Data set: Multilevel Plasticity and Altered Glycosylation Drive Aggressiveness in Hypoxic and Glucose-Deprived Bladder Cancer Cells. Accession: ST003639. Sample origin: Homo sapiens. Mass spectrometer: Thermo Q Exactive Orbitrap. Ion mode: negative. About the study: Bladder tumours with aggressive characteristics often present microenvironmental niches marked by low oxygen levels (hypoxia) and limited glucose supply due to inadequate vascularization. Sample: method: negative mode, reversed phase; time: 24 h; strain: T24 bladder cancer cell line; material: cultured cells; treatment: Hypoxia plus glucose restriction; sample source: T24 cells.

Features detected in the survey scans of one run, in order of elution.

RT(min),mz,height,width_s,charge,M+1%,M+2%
15.37,256.2370,8.5e4,215,-,-,-
15.37,742.5421,6.5e4,60,-,-,-
15.37,194.8559,5.9e4,24,-,-,-
15.37,194.9058,5.8e4,16,-,-,-
15.37,340.2132,5.5e4,16,-,-,-
15.37,107.9194,5.1e4,33,-,-,-
15.37,209.9690,4.4e4,11,-,-,-
15.37,522.3241,4.1e4,11,-,-,-
15.37,351.1857,4.0e4,13,-,-,-
15.37,370.9963,3.8e4,31,-,-,-
15.39,100.9326,3.6e5,226,-,-,-
15.39,264.9690,2.0e5,161,-,-,-
15.39,174.0016,1.6e5,24,-,-,-
15.39,148.9695,1.3e5,35,-,-,-
15.39,121.9432,1.2e5,15,-,-,-
15.39,165.0189,1.0e5,144,-,-,-
15.39,323.2215,8.1e4,16,-,-,-
15.39,737.5393,7.2e4,79,-,-,-
15.39,863.5664,7.1e4,80,-,-,-
15.39,127.9473,6.1e4,67,-,-,-
15.39,372.9894,6.1e4,108,-,-,-
15.39,212.0930,5.3e4,131,-,-,-
15.39,156.9913,5.3e4,12,-,-,-
15.39,775.5373,4.7e4,25,-,-,-
15.39,122.0320,4.6e4,11,-,-,-
15.39,163.0256,4.5e4,104,-,-,-
15.39,112.9913,4.3e4,11,-,-,-
15.41,773.5372,1.1e5,35,-,-,-
15.41,195.8108,1.0e5,23,-,-,-
15.41,161.0576,6.9e4,223,-,-,-
15.41,291.9279,6.1e4,83,-,-,-
15.41,217.0984,5.9e4,154,-,-,-
15.41,187.0974,4.4e4,19,-,-,-
15.43,153.8680,1.4e5,16,-,-,-
15.43,133.0150,8.9e4,5,-,-,-
15.43,199.8050,6.9e4,21,-,-,-
15.43,168.9808,6.1e4,128,-,-,-
15.43,169.0867,4.9e4,98,-,-,-
15.43,344.9581,4.0e4,8,-,-,-
15.43,155.0398,3.8e4,8,-,-,-
15.45,747.5207,2.8e5,72,-,-,-
15.45,113.9255,2.0e5,136,-,-,-
15.45,253.2180,1.1e5,190,-,-,-
15.45,128.9961,9.8e4,5,-,-,-
15.45,368.2430,8.9e4,15,-,-,-
15.45,351.2529,7.8e4,15,-,-,-
15.50,135.0305,4.7e5,273,-,-,-
15.50,282.0629,3.7e5,4,-,-,-
15.52,214.8330,4.5e5,4,-,-,-
15.52,116.9854,3.7e5,6,-,-,-
15.52,236.0443,3.4e5,21,-,-,-
15.52,212.8351,3.4e5,4,-,-,-
15.52,246.8054,3.2e5,5,-,-,-
15.52,221.8007,2.3e5,14,-,-,-
15.52,241.2179,2.0e5,12,-,-,-
15.52,134.0465,1.6e5,22,-,-,-
15.54,203.9060,5.8e5,5,-,-,-
15.54,180.9122,5.8e5,4,-,-,-
15.54,278.8211,5.6e5,5,-,-,-
15.54,700.8067,5.5e5,4,-,-,-
15.54,501.8593,5.4e5,5,-,-,-
15.54,433.8711,5.1e5,5,-,-,-
15.54,180.9233,4.7e5,7,-,-,-
15.54,91.9382,4.4e5,4,-,-,-
15.54,175.9512,4.1e5,6,-,-,-
15.54,464.8241,4.0e5,11,-,-,-
15.54,532.8117,4.0e5,5,-,-,-
15.54,219.1757,3.8e5,9,-,-,-
15.54,232.9246,2.7e5,19,-,-,-
15.54,223.7987,2.6e5,16,-,-,-
15.54,542.8489,2.6e5,5,-,-,-
15.54,182.9211,2.6e5,5,-,-,-
15.54,241.9458,2.5e5,7,-,-,-
15.54,250.1455,2.4e5,14,-,-,-
15.54,227.2021,2.0e5,14,-,-,-
15.54,194.9243,1.9e5,6,-,-,-
15.54,358.9737,1.7e5,10,-,-,-
15.54,274.9196,1.4e5,9,-,-,-
15.56,100.9029,5.8e5,7,-,-,-
15.56,292.8922,5.7e5,9,-,-,-
15.56,200.9196,5.6e5,5,-,-,-
15.56,428.8675,5.5e5,7,-,-,-
15.56,157.1229,4.8e5,11,-,-,-
15.56,558.8267,4.5e5,6,-,-,-
15.56,142.8961,4.0e5,7,-,-,-
15.56,187.8394,4.0e5,6,-,-,-
15.56,108.9347,3.8e5,6,-,-,-
15.56,601.7973,3.7e5,6,-,-,-
15.56,263.8775,3.6e5,7,-,-,-
15.56,158.9281,3.6e5,5,-,-,-
15.56,188.8938,3.6e5,7,-,-,-
15.56,202.9183,3.5e5,5,-,-,-
15.56,328.8818,3.4e5,5,-,-,-
15.56,470.8411,3.3e5,6,-,-,-
15.56,264.8740,3.2e5,9,-,-,-
15.56,602.7940,3.2e5,7,-,-,-
15.56,318.8558,3.1e5,6,-,-,-
15.56,539.8263,2.9e5,6,-,-,-
15.56,256.9214,2.8e5,9,-,-,-
15.56,496.8559,2.0e5,6,-,-,-
